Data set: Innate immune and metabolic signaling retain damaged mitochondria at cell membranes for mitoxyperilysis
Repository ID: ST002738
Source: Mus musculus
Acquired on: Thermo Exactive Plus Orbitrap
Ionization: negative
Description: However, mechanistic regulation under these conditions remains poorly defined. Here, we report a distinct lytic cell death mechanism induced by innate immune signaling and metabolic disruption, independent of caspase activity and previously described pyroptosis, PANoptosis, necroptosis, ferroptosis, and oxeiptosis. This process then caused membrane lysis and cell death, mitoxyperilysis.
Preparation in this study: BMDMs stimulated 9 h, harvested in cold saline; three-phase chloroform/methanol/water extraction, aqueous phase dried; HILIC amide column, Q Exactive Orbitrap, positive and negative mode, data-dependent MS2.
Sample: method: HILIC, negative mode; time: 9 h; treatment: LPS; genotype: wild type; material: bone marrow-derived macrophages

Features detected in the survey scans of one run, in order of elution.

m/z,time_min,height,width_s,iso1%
558.0650,17.85,1.1e6,7,-
580.0473,17.85,9.7e5,18,-
369.0217,17.85,8.3e5,11,-
451.0089,17.85,7.3e5,11,-
369.0059,17.85,6.0e5,9,-
615.0166,17.85,5.9e5,11,-
697.0206,17.85,4.4e5,9,-
313.0441,17.85,4.3e5,9,-
109.0407,17.85,4.1e5,14,-
347.0236,17.85,3.7e5,9,-
555.0104,17.85,3.2e5,11,-
171.0064,17.85,2.3e5,36,-
637.9828,17.85,1.9e5,14,-
719.0179,17.85,1.8e5,16,-
649.0107,17.85,1.8e5,41,-
436.9819,17.85,1.3e5,34,-
143.9918,17.85,1.3e5,18,-
157.0870,17.85,7.4e4,20,-
88.0403,17.89,1.1e6,9,-
810.0397,17.89,7.6e5,11,27
247.9708,17.89,7.1e5,11,-
673.9561,17.89,6.5e5,20,-
260.8921,17.89,6.3e5,14,-
541.9611,17.89,5.8e5,7,-
265.0205,17.89,4.6e5,9,-
115.0037,17.89,4.1e5,9,-
459.9588,17.89,4.0e5,14,-
809.9564,17.89,3.9e5,7,-
168.9908,17.89,3.7e5,14,-
856.9001,17.89,3.6e5,14,-
160.9622,17.89,2.9e5,16,-
118.9515,17.89,2.7e5,14,-
154.9283,17.89,2.5e5,14,-
249.9661,17.89,2.3e5,14,-
386.9436,17.89,1.8e5,14,-
144.0246,17.89,1.8e5,20,-
473.9744,17.89,1.7e5,11,-
715.5004,17.89,1.7e5,11,-
87.0450,17.89,1.6e5,27,-
411.9771,17.89,1.5e5,14,-
588.9048,17.92,1.1e6,14,-
692.9757,17.92,1.0e6,25,28
497.0022,17.92,7.8e5,9,-
257.0754,17.92,7.7e5,9,-
175.0725,17.92,7.2e5,9,-
236.9991,17.92,7.1e5,23,-
670.9088,17.92,6.9e5,11,-
242.9651,17.92,6.7e5,18,-
755.9602,17.92,6.2e5,23,-
320.9133,17.92,5.7e5,11,-
879.0083,17.92,4.7e5,32,34
837.9645,17.92,4.6e5,14,-
774.8965,17.92,4.4e5,11,-
409.9822,17.92,4.4e5,11,-
342.9786,17.92,4.1e5,18,-
661.0102,17.92,4.0e5,9,-
258.9131,17.92,3.5e5,14,-
211.0014,17.92,3.3e5,14,-
402.9165,17.92,3.2e5,9,-
319.0024,17.92,3.0e5,14,-
298.9313,17.92,2.9e5,11,-
238.9102,17.92,2.9e5,9,-
340.9162,17.92,2.8e5,18,-
216.9285,17.92,2.3e5,14,-
484.9191,17.92,2.1e5,16,-
797.4633,17.92,2.0e5,11,-
98.9738,17.92,1.9e5,7,-
493.9798,17.92,1.6e5,16,-
586.9253,17.92,1.3e5,16,-
732.0435,17.96,9.2e5,11,-
282.0381,17.96,8.5e5,9,-
606.0744,17.96,8.4e5,9,-
797.0052,17.96,8.3e5,25,-
311.0148,17.96,7.9e5,16,-
814.0472,17.96,7.1e5,9,-
414.9998,17.96,6.7e5,9,-
756.0019,17.96,6.2e5,27,46
579.0065,17.96,5.6e5,9,-
327.9791,17.96,5.4e5,9,-
650.0387,17.96,5.3e5,14,-
140.9994,17.96,5.2e5,34,-
591.9500,17.96,4.1e5,14,-
752.9145,17.96,3.7e5,14,-
491.9848,17.96,3.5e5,16,-
641.4965,17.96,3.3e5,9,-
332.9969,17.96,2.9e5,16,-
111.0199,17.96,2.8e5,9,-
161.9940,17.96,2.6e5,14,-
539.9569,17.96,2.4e5,9,-
621.9622,17.96,2.4e5,16,-
743.0144,17.96,2.4e5,9,-
825.0179,17.96,2.2e5,14,-
223.9941,17.96,2.2e5,11,-
692.8919,17.96,1.9e5,14,-
633.4553,17.96,1.8e5,18,-
778.0568,17.96,1.8e5,20,-
565.0117,17.96,1.6e5,23,-
655.9921,17.96,1.5e5,18,-
350.9454,17.96,1.4e5,11,-
304.9669,17.96,1.2e5,39,-
860.5174,17.96,7.0e4,9,-
729.0201,17.96,6.4e4,21,-
141.0335,18.00,3.9e5,14,-
838.5079,18.00,3.8e5,25,-
715.4588,18.00,3.6e5,11,-
573.9886,18.00,3.6e5,14,-
580.9601,18.00,3.3e5,14,-
140.9729,18.00,3.2e5,54,-
819.5129,18.00,1.8e5,18,-
268.9418,18.00,1.7e5,16,-
690.9132,18.00,7.7e4,9,-
260.9102,18.00,7.4e4,18,-
838.0060,18.04,7.8e5,25,11
241.0943,18.04,4.4e5,11,-
633.9566,18.04,4.2e5,25,-
879.5087,18.04,4.0e5,18,-
468.9459,18.04,3.4e5,25,-
504.9216,18.04,1.8e5,16,-
340.1855,18.04,1.8e5,11,-
65.0839,18.04,7.7e4,63,-
696.4663,18.04,7.2e4,11,-
117.9758,18.04,7.2e4,18,-
66.9162,18.04,6.6e4,65,-
706.0694,18.08,1.0e6,11,-
788.0734,18.08,7.8e5,9,-
838.4654,18.08,2.5e5,23,-
319.0388,18.08,1.8e5,18,-
258.1819,18.08,1.7e5,11,-
141.0504,18.08,1.5e5,77,-
140.9824,18.08,1.4e5,50,-
610.9898,18.11,3.9e5,27,-
188.9571,18.11,1.9e5,11,-
312.9495,18.11,1.7e5,7,-
577.5502,18.11,1.2e5,23,-
838.0478,18.15,6.3e5,23,58
459.0585,18.15,5.4e5,16,-
377.0554,18.15,5.0e5,14,-
541.0606,18.15,4.8e5,16,-
300.0489,18.15,4.2e5,14,-
140.9991,18.15,3.8e5,16,-
295.0524,18.15,3.4e5,14,-
623.0661,18.15,3.4e5,16,-
705.0698,18.15,2.5e5,18,-
141.0364,18.15,2.4e5,14,-
483.0448,18.15,2.0e5,25,-
456.9481,18.15,1.7e5,18,-
334.0498,18.15,5.2e4,16,-
387.2275,18.15,5.0e4,25,-
67.6220,18.15,4.8e4,14,-
666.1077,18.19,1.1e6,11,25
613.1415,18.19,1.0e6,7,-
748.1138,18.19,1.0e6,11,27
797.5045,18.19,3.4e5,14,-
783.0292,18.19,2.9e5,18,-
673.9981,18.19,2.4e5,27,-
787.0740,18.19,2.2e5,11,-
538.9503,18.19,1.2e5,11,-
72.3213,18.19,1.2e5,61,-
839.0495,18.19,9.8e4,14,-
171.1390,18.19,6.1e4,27,-
830.1156,18.23,6.7e5,11,27
202.0833,18.23,4.0e5,7,-
826.0198,18.23,2.2e5,7,-
115.0400,18.23,1.9e5,32,-
293.0366,18.27,4.7e5,9,-
141.0349,18.27,4.2e5,44,-
879.5505,18.27,3.4e5,63,-
375.0396,18.27,2.8e5,7,-
426.0295,18.27,2.6e5,16,-
457.0427,18.27,2.1e5,7,-
184.9857,18.27,1.9e5,16,-
456.0085,18.27,1.3e5,25,-
673.0172,18.27,5.8e4,14,-
323.0146,18.31,4.7e5,9,-
211.0336,18.31,3.8e5,9,-
786.0073,18.31,3.5e5,9,-
662.9590,18.31,3.3e5,9,-
140.9730,18.31,3.2e5,53,-
745.0044,18.31,2.9e5,11,-
590.0356,18.31,2.1e5,9,-
404.0475,18.31,2.0e5,11,-
756.0435,18.31,1.5e5,18,-
405.0175,18.31,1.1e5,9,-
166.9838,18.31,6.5e4,28,-
672.0403,18.31,5.7e4,11,-
128.0046,18.31,5.0e4,16,-
322.0444,18.34,1.0e6,18,18
233.0777,18.34,9.8e5,11,-
773.0213,18.34,8.4e5,11,30
202.9409,18.34,7.4e5,9,-
98.9559,18.34,7.3e5,9,-
241.0117,18.34,6.9e5,11,-
424.8888,18.34,5.8e5,9,-
609.0119,18.34,5.5e5,14,-
855.0250,18.34,5.2e5,11,-
827.0083,18.34,4.8e5,9,-
506.8916,18.34,4.5e5,11,-
744.9625,18.34,4.4e5,11,-
342.8859,18.34,4.2e5,9,-
337.0626,18.34,4.1e5,11,-
